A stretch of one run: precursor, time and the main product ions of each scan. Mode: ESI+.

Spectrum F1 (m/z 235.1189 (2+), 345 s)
n,Ion m/z,Rel. Int. (%)
1,58.066,1
2,70.066,11
3,81.045,3
4,82.053,8
5,83.061,6
6,86.097,23
7,93.045,4
8,110.072,24
9,162.103,2
10,166.060,2
11,207.124,2
12,235.119,100

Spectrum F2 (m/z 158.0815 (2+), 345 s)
n,Ion m/z,Rel. Int. (%)
1,70.066,100
2,112.076,82
3,116.071,25
4,140.071,8
5,158.081,27

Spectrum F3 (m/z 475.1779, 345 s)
n,Ion m/z,Rel. Int. (%)
1,249.085,100
2,475.179,24

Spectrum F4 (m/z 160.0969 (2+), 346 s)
n,Ion m/z,Rel. Int. (%)
1,55.055,2
2,56.050,4
3,86.061,6
4,100.076,100
5,114.092,5

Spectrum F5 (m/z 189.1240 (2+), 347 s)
n,Ion m/z,Rel. Int. (%)
1,55.055,9
2,72.082,100
3,86.097,38
4,118.087,4
5,189.124,10

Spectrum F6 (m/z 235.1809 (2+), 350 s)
n,Ion m/z,Rel. Int. (%)
1,58.066,6
2,70.066,25
3,81.046,6
4,82.053,16
5,83.061,11
6,86.097,100
7,93.045,7
8,110.072,57
9,162.103,6
10,166.062,7
11,207.124,7
12,235.179,44

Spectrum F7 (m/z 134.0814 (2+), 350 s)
n,Ion m/z,Rel. Int. (%)
1,56.050,7
2,57.034,4
3,60.045,5
4,74.061,40
5,75.045,4
6,77.510,4
7,77.515,4
8,80.994,4
9,84.718,4
10,84.807,4
11,84.827,4
12,88.022,4
13,88.698,5
14,91.786,4
15,92.071,72
16,116.071,100
17,131.285,4
18,134.082,4

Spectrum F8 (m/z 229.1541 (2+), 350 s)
n,Ion m/z,Rel. Int. (%)
1,70.066,100
2,71.069,7
3,84.045,21
4,85.048,8
5,86.050,4
6,86.097,18
7,116.071,52
8,117.075,11
9,118.075,13
10,181.097,4
11,183.102,7
12,193.123,2
13,209.091,3
14,211.097,15
15,229.154,40

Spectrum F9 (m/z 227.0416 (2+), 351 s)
n,Ion m/z,Rel. Int. (%)
1,56.050,4
2,70.066,56
3,84.045,62
4,116.071,100
5,181.097,26
6,209.092,35

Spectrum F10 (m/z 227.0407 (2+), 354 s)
n,Ion m/z,Rel. Int. (%)
1,56.050,5
2,70.066,51
3,84.045,57
4,116.071,100
5,181.097,23
6,209.092,30

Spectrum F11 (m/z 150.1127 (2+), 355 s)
n,Ion m/z,Rel. Int. (%)
1,70.066,14
2,88.076,10
3,106.087,1
4,114.092,4
5,132.102,27
6,133.051,1
7,150.113,100

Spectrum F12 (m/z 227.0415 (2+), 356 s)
n,Ion m/z,Rel. Int. (%)
1,56.050,7
2,70.066,58
3,84.045,67
4,116.071,100
5,181.097,22
6,209.092,24

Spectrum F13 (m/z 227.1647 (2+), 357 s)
n,Ion m/z,Rel. Int. (%)
1,56.050,7
2,70.066,64
3,84.045,74
4,116.071,100
5,181.097,19
6,209.092,21

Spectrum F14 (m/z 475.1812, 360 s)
n,Ion m/z,Rel. Int. (%)
1,249.085,100
2,475.179,29

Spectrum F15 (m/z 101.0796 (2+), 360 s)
n,Ion m/z,Rel. Int. (%)
1,56.050,5
2,57.054,9
3,58.934,1
4,64.413,1
5,71.245,1
6,73.085,1
7,77.325,1
8,77.368,1
9,77.552,1
10,77.942,1
11,80.881,1
12,81.084,1
13,81.091,1
14,82.342,1
15,83.069,5
16,84.777,1
17,101.080,100
18,107.583,1

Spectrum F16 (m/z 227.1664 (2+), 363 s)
n,Ion m/z,Rel. Int. (%)
1,56.050,6
2,70.066,52
3,84.045,61
4,116.071,100
5,181.097,20
6,209.092,19

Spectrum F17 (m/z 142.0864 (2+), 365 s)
n,Ion m/z,Rel. Int. (%)
1,56.050,8
2,100.076,100

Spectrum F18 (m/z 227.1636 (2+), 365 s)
n,Ion m/z,Rel. Int. (%)
1,56.050,8
2,70.066,63
3,84.045,71
4,116.071,100
5,181.097,19
6,209.092,13

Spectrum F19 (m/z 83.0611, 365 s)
n,Ion m/z,Rel. Int. (%)
1,54.127,13
2,58.936,13
3,64.416,15
4,65.732,12
5,68.484,14
6,70.697,18
7,74.437,17
8,77.699,15
9,77.706,17
10,77.711,15
11,77.720,19
12,77.734,15
13,77.758,15
14,77.834,14
15,77.844,14
16,77.943,18
17,81.201,23
18,83.061,100

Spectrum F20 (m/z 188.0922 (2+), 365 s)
n,Ion m/z,Rel. Int. (%)
1,55.055,6
2,77.944,6
3,82.066,5
4,83.050,11
5,84.045,33
6,88.076,6
7,110.060,13
8,111.045,30
9,115.050,5
10,116.054,12
11,126.055,19
12,128.071,60
13,129.055,12
14,145.080,12
15,152.071,5
16,170.081,100
17,170.117,6
18,188.092,19

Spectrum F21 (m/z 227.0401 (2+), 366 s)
n,Ion m/z,Rel. Int. (%)
1,56.050,6
2,70.066,54
3,84.045,64
4,116.071,100
5,181.097,19
6,209.092,19

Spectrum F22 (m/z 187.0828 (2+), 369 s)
n,Ion m/z,Rel. Int. (%)
1,86.097,6
2,99.056,13
3,115.051,100
4,128.107,4
5,129.074,4
6,144.077,52
7,145.134,6
8,159.113,5
9,170.056,13
10,187.084,3

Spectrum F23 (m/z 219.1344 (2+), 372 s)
n,Ion m/z,Rel. Int. (%)
1,55.055,12
2,56.050,4
3,60.045,34
4,72.082,100
5,74.061,34
6,77.754,3
7,77.780,3
8,78.070,2
9,81.242,2
10,86.097,51
11,107.877,3
12,118.087,4
13,120.066,9
14,121.782,3
15,132.102,33
16,173.129,43
17,201.123,14
18,219.134,41

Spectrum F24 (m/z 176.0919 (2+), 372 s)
n,Ion m/z,Rel. Int. (%)
1,56.050,3
2,67.055,4
3,70.066,17
4,71.050,11
5,74.061,5
6,84.081,5
7,85.065,17
8,88.076,10
9,103.055,6
10,112.076,10
11,116.071,3
12,130.065,100
13,130.086,58
14,130.123,50
15,134.081,11
16,158.081,6
17,176.092,12

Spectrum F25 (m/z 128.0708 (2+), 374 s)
n,Ion m/z,Rel. Int. (%)
1,55.055,15
2,58.066,7
3,69.034,13
4,82.066,100
5,86.061,46
6,100.076,2
7,128.071,68

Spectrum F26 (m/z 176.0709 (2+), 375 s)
n,Ion m/z,Rel. Int. (%)
1,67.055,3
2,70.066,17
3,71.050,15
4,74.061,2
5,84.082,4
6,85.065,12
7,88.076,9
8,103.055,7
9,112.076,7
10,130.065,100
11,130.086,55
12,130.123,24
13,134.081,10
14,158.081,3
15,176.071,16

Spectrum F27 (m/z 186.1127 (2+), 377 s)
n,Ion m/z,Rel. Int. (%)
1,55.055,3
2,67.055,2
3,70.066,2
4,82.066,33
5,85.065,8
6,98.061,4
7,102.055,10
8,128.071,100
9,140.107,5
10,144.065,3
11,168.102,4
12,186.112,59

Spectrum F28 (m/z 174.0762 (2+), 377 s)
n,Ion m/z,Rel. Int. (%)
1,60.045,10
2,72.045,4
3,96.045,4
4,97.029,8
5,114.055,100
6,132.066,2
7,156.066,21
8,174.076,21

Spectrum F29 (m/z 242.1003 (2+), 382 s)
n,Ion m/z,Rel. Int. (%)
1,56.050,2
2,77.873,1
3,77.902,1
4,77.942,1
5,81.480,1
6,83.061,11
7,86.362,1
8,93.475,1
9,93.620,1
10,96.225,1
11,112.037,4
12,134.061,2
13,152.071,1
14,153.053,4
15,196.096,3
16,196.144,2
17,224.090,5
18,242.100,100

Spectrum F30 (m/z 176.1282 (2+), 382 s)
n,Ion m/z,Rel. Int. (%)
1,70.066,21
2,71.050,20
3,84.081,2
4,85.065,8
5,88.076,11
6,103.055,6
7,112.076,5
8,130.065,100
9,130.086,60
10,130.123,17
11,134.081,13
12,176.128,5

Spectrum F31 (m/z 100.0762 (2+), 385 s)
n,Ion m/z,Rel. Int. (%)
1,55.055,1
2,56.050,13
3,72.081,2
4,82.066,4
5,100.076,100

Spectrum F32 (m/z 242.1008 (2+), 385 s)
n,Ion m/z,Rel. Int. (%)
1,56.050,1
2,61.011,1
3,83.061,8
4,84.966,1
5,85.036,1
6,107.874,1
7,112.037,3
8,134.059,3
9,150.091,1
10,150.102,2
11,152.071,3
12,153.053,4
13,194.093,2
14,196.096,4
15,196.145,2
16,217.745,1
17,224.090,5
18,242.100,100

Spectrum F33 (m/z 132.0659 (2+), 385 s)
n,Ion m/z,Rel. Int. (%)
1,70.066,4
2,74.198,4
3,74.400,4
4,77.459,4
5,77.484,5
6,77.511,4
7,77.585,5
8,77.939,4
9,81.075,4
10,81.165,6
11,84.685,4
12,84.715,4
13,86.061,7
14,86.097,40
15,86.359,6
16,90.056,100
17,93.142,6
18,96.219,4

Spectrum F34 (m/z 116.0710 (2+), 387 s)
n,Ion m/z,Rel. Int. (%)
1,55.019,2
2,70.066,100
3,98.060,4
4,116.071,43

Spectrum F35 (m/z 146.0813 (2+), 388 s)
n,Ion m/z,Rel. Int. (%)
1,82.066,6
2,86.061,100
3,87.045,4
4,100.076,30
5,100.113,5
6,128.071,4
7,146.081,10

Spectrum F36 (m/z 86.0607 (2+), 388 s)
n,Ion m/z,Rel. Int. (%)
1,69.034,7
2,86.061,100

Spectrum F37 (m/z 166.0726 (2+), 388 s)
n,Ion m/z,Rel. Int. (%)
1,55.030,1
2,69.045,1
3,79.030,1
4,84.637,1
5,84.665,1
6,94.041,1
7,96.056,1
8,107.024,1
9,110.072,3
10,120.081,3
11,124.051,8
12,142.061,1
13,149.046,14
14,166.072,100

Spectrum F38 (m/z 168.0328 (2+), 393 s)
n,Ion m/z,Rel. Int. (%)
1,94.066,2
2,108.012,5
3,126.022,100
4,150.055,3

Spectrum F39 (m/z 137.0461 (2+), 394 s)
n,Ion m/z,Rel. Int. (%)
1,55.030,1
2,82.041,2
3,94.041,4
4,110.035,9
5,119.035,7
6,120.039,1
7,137.046,100

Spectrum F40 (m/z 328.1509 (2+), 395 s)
n,Ion m/z,Rel. Int. (%)
1,56.050,9
2,70.066,97
3,74.061,16
4,84.045,34
5,102.055,21
6,105.070,2
7,120.066,100
8,130.065,4
9,132.081,14
10,178.086,23
11,181.097,44
12,209.092,50
13,217.119,2
14,310.138,23
15,328.147,15

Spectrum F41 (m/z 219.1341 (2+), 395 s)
n,Ion m/z,Rel. Int. (%)
1,55.055,5
2,56.050,17
3,72.082,31
4,74.061,100
5,118.087,21
6,173.129,24
7,201.123,13
8,219.134,34

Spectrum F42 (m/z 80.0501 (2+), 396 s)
n,Ion m/z,Rel. Int. (%)
1,53.039,2
2,80.050,100

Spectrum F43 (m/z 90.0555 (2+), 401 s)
n,Ion m/z,Rel. Int. (%)
1,64.419,13
2,71.845,12
3,71.949,11
4,72.082,100
5,74.920,13
6,74.991,14
7,75.044,14
8,77.948,12
9,78.214,12
10,78.286,15
11,78.313,12
12,78.341,12
13,78.346,12
14,78.369,13
15,81.803,12
16,90.056,18
17,96.233,13
18,107.884,14

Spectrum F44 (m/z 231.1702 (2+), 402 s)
n,Ion m/z,Rel. Int. (%)
1,78.163,2
2,84.081,14
3,86.097,24
4,112.113,15
5,121.793,2
6,130.066,6
7,131.389,2
8,142.123,6
9,143.073,6
10,153.258,2
11,158.097,19
12,168.081,3
13,168.138,2
14,185.165,100
15,188.071,7
16,214.087,8
17,217.186,2
18,231.171,95

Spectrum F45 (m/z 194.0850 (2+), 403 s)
n,Ion m/z,Rel. Int. (%)
1,61.012,24
2,64.412,2
3,72.082,4
4,78.309,2
5,81.681,2
6,81.717,2
7,86.359,2
8,87.027,4
9,100.076,28
10,133.032,44
11,146.081,3
12,148.079,100
13,194.084,75

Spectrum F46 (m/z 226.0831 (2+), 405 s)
n,Ion m/z,Rel. Int. (%)
1,69.046,4
2,95.025,9
3,112.051,100
4,190.062,4
5,209.092,2
6,226.082,3

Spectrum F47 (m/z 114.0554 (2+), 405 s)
n,Ion m/z,Rel. Int. (%)
1,55.019,29
2,60.045,13
3,68.050,21
4,69.071,9
5,72.045,100
6,74.419,2
7,77.651,3
8,77.689,3
9,77.948,3
10,79.055,10
11,81.179,3
12,84.910,3
13,84.916,3
14,86.072,14
15,88.910,3
16,96.081,7
17,107.883,3
18,114.055,30

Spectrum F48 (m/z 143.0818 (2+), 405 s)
n,Ion m/z,Rel. Int. (%)
1,58.938,2
2,78.148,2
3,78.181,3
4,78.209,2
5,78.232,2
6,78.256,2
7,81.045,79
8,85.413,2
9,85.477,2
10,86.097,3
11,89.504,2
12,93.815,2
13,95.061,51
14,96.231,2
15,121.788,2
16,125.071,60
17,143.082,100
18,152.569,2

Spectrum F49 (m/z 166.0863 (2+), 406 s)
n,Ion m/z,Rel. Int. (%)
1,55.030,3
2,67.030,2
3,69.046,4
4,79.030,3
5,79.055,2
6,93.070,2
7,94.041,3
8,96.056,4
9,103.055,16
10,107.024,5
11,120.081,100
12,124.051,24
13,131.050,2
14,142.061,5
15,149.046,42
16,149.080,2

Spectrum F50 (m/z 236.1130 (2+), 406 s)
n,Ion m/z,Rel. Int. (%)
1,69.034,4
2,77.751,4
3,77.807,4
4,81.034,4
5,81.276,4
6,81.294,4
7,84.045,10
8,86.097,34
9,87.100,18
10,89.040,4
11,96.045,24
12,97.029,4
13,126.055,36
14,138.055,100
15,144.066,20
16,168.066,40
17,186.076,33
18,204.087,35

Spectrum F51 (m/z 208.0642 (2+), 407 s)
n,Ion m/z,Rel. Int. (%)
1,56.050,9
2,68.050,7
3,74.024,6
4,98.061,30
5,102.056,3
6,112.076,3
7,144.066,100
8,166.053,10
9,190.052,4
10,190.108,7
11,208.064,6

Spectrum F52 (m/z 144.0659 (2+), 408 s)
n,Ion m/z,Rel. Int. (%)
1,55.019,9
2,56.050,4
3,68.050,3
4,70.066,16
5,70.694,3
6,74.061,4
7,78.173,2
8,81.990,3
9,82.049,4
10,84.045,9
11,85.289,3
12,86.361,2
13,96.064,4
14,98.060,100
15,98.097,9
16,126.075,4
17,127.761,2
18,144.066,79

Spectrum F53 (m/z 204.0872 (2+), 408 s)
n,Ion m/z,Rel. Int. (%)
1,60.045,11
2,78.222,4
3,78.268,3
4,80.050,4
5,81.034,4
6,84.045,16
7,96.045,22
8,97.029,19
9,98.061,10
10,126.055,42
11,131.054,4
12,138.055,100
13,144.066,80
14,156.066,4
15,158.118,19
16,168.065,33
17,186.076,19
18,204.088,24

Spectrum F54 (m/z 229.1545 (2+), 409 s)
n,Ion m/z,Rel. Int. (%)
1,58.066,4
2,60.082,2
3,70.066,32
4,71.069,2
5,82.066,2
6,84.045,7
7,85.048,2
8,86.050,1
9,96.081,2
10,114.055,1
11,116.071,5
12,117.075,4
13,118.075,5
14,124.076,2
15,142.086,7
16,183.115,3
17,211.097,1
18,229.155,100

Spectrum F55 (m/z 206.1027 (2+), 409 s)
n,Ion m/z,Rel. Int. (%)
1,60.045,9
2,69.034,6
3,81.179,2
4,88.717,2
5,111.045,5
6,128.071,3
7,146.082,7
8,160.097,8
9,164.092,11
10,170.081,3
11,188.092,100
12,206.103,25
13,209.947,2
14,217.140,2

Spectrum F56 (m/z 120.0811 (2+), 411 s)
n,Ion m/z,Rel. Int. (%)
1,53.039,1
2,56.050,2
3,74.061,3
4,77.039,1
5,91.055,5
6,93.070,7
7,95.050,4
8,103.055,39
9,105.045,2
10,120.081,100

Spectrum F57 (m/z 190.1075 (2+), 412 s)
n,Ion m/z,Rel. Int. (%)
1,56.050,7
2,60.045,3
3,67.055,4
4,78.153,3
5,82.066,4
6,85.065,3
7,88.040,11
8,94.066,4
9,98.061,3
10,98.097,3
11,112.076,13
12,130.087,9
13,133.106,4
14,144.102,100
15,144.122,6
16,148.096,11
17,172.097,55
18,190.108,32

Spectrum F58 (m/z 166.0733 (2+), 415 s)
n,Ion m/z,Rel. Int. (%)
1,93.070,2
2,103.055,15
3,120.081,100
4,131.049,3
5,149.060,2
6,166.072,6

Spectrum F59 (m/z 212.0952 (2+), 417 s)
n,Ion m/z,Rel. Int. (%)
1,58.066,4
2,70.066,1
3,72.082,3
4,88.076,1
5,90.092,3
6,123.011,3
7,166.098,2
8,168.069,1
9,195.077,1
10,212.095,100

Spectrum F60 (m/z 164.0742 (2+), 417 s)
n,Ion m/z,Rel. Int. (%)
1,56.050,3
2,60.045,27
3,61.012,27
4,69.034,10
5,70.066,90
6,86.061,12
7,87.027,7
8,88.040,6
9,100.024,7
10,104.071,28
11,116.071,30
12,118.069,95
13,122.081,27
14,128.070,3
15,133.032,100
16,146.081,78
17,152.950,3
18,164.074,62

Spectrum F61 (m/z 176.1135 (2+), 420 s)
n,Ion m/z,Rel. Int. (%)
1,85.075,2
2,100.094,3
3,111.081,17
4,129.105,100
5,130.086,3
6,140.080,3
7,176.113,9

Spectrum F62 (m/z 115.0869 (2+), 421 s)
n,Ion m/z,Rel. Int. (%)
1,70.066,100
2,97.077,6
3,115.087,26

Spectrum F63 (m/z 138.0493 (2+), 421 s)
n,Ion m/z,Rel. Int. (%)
1,55.030,1
2,70.693,1
3,77.554,1
4,81.110,1
5,83.044,2
6,84.767,1
7,84.839,1
8,84.860,1
9,94.041,1
10,95.038,1
11,95.044,4
12,96.045,1
13,107.872,1
14,110.035,2
15,111.039,7
16,120.040,7
17,138.050,100
18,159.061,1

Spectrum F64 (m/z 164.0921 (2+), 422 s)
n,Ion m/z,Rel. Int. (%)
1,56.051,4
2,60.045,15
3,61.011,28
4,69.034,6
5,70.066,94
6,86.061,7
7,87.027,8
8,88.040,9
9,100.024,5
10,104.071,25
11,116.071,36
12,118.069,96
13,122.081,16
14,133.032,100
15,146.081,52
16,164.092,14

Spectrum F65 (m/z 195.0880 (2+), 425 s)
n,Ion m/z,Rel. Int. (%)
1,68.050,1
2,75.048,1
3,78.347,1
4,81.045,5
5,82.053,18
6,83.061,4
7,85.583,1
8,93.045,4
9,95.061,9
10,96.221,1
11,110.072,20
12,122.071,14
13,132.295,1
14,150.066,8
15,166.061,2
16,167.093,26
17,178.061,8
18,195.088,100

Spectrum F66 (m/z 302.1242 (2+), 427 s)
n,Ion m/z,Rel. Int. (%)
1,94.041,2
2,103.055,6
3,110.035,4
4,119.036,3
5,120.081,33
6,137.046,100
7,166.086,47

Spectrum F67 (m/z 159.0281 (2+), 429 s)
n,Ion m/z,Rel. Int. (%)
1,70.066,40
2,72.082,10
3,77.940,7
4,78.197,6
5,78.221,5
6,81.695,6
7,81.737,6
8,85.496,7
9,86.361,6
10,93.842,5
11,97.065,5
12,103.454,7
13,107.874,7
14,112.076,6
15,113.080,24
16,113.108,6
17,132.310,6
18,159.028,100

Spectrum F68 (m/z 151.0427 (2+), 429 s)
n,Ion m/z,Rel. Int. (%)
1,67.055,2
2,69.034,48
3,69.071,2
4,71.050,3
5,79.055,10
6,87.045,89
7,97.065,6
8,105.037,17
9,110.035,3
10,133.032,100
11,151.042,2

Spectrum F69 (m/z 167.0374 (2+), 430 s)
n,Ion m/z,Rel. Int. (%)
1,57.034,5
2,65.006,6
3,85.029,3
4,94.074,2
5,103.039,18
6,103.054,3
7,104.058,17
8,120.081,14
9,121.032,13
10,121.085,100
11,132.053,4
12,150.063,2
13,167.037,4

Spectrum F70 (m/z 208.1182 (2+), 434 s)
n,Ion m/z,Rel. Int. (%)
1,56.050,7
2,60.045,37
3,67.055,5
4,95.049,10
5,98.061,16
6,102.055,15
7,112.076,31
8,113.060,14
9,120.081,5
10,121.084,10
11,130.086,14
12,144.066,58
13,148.097,9
14,166.054,8
15,166.108,6
16,172.097,38
17,190.107,100
18,208.118,12

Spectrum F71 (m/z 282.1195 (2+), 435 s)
n,Ion m/z,Rel. Int. (%)
1,109.052,3
2,133.051,20
3,150.077,100
4,282.119,25

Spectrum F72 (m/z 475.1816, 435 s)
n,Ion m/z,Rel. Int. (%)
1,249.085,100
2,475.179,28

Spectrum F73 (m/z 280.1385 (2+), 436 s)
n,Ion m/z,Rel. Int. (%)
1,55.055,5
2,69.034,3
3,72.082,13
4,84.081,6
5,87.032,4
6,112.040,4
7,118.087,4
8,216.123,29
9,234.134,13
10,244.118,23
11,262.129,100
12,280.139,26

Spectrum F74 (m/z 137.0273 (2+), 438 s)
n,Ion m/z,Rel. Int. (%)
1,55.019,12
2,55.030,15
3,65.006,5
4,67.030,6
5,73.029,11
6,82.041,22
7,92.025,5
8,94.041,52
9,110.035,100
10,119.035,90

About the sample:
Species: Homo sapiens
Mass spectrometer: Thermo Q Exactive HF hybrid Orbitrap
Clinical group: not peanut allergic (tolerant)
Material: feces
Time: infancy
Sample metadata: allergic infant: Tolerant infant; chromatography: HILIC; SeQuant ZIC-pHILIC (150 x 2.1 mm,5um)
Title: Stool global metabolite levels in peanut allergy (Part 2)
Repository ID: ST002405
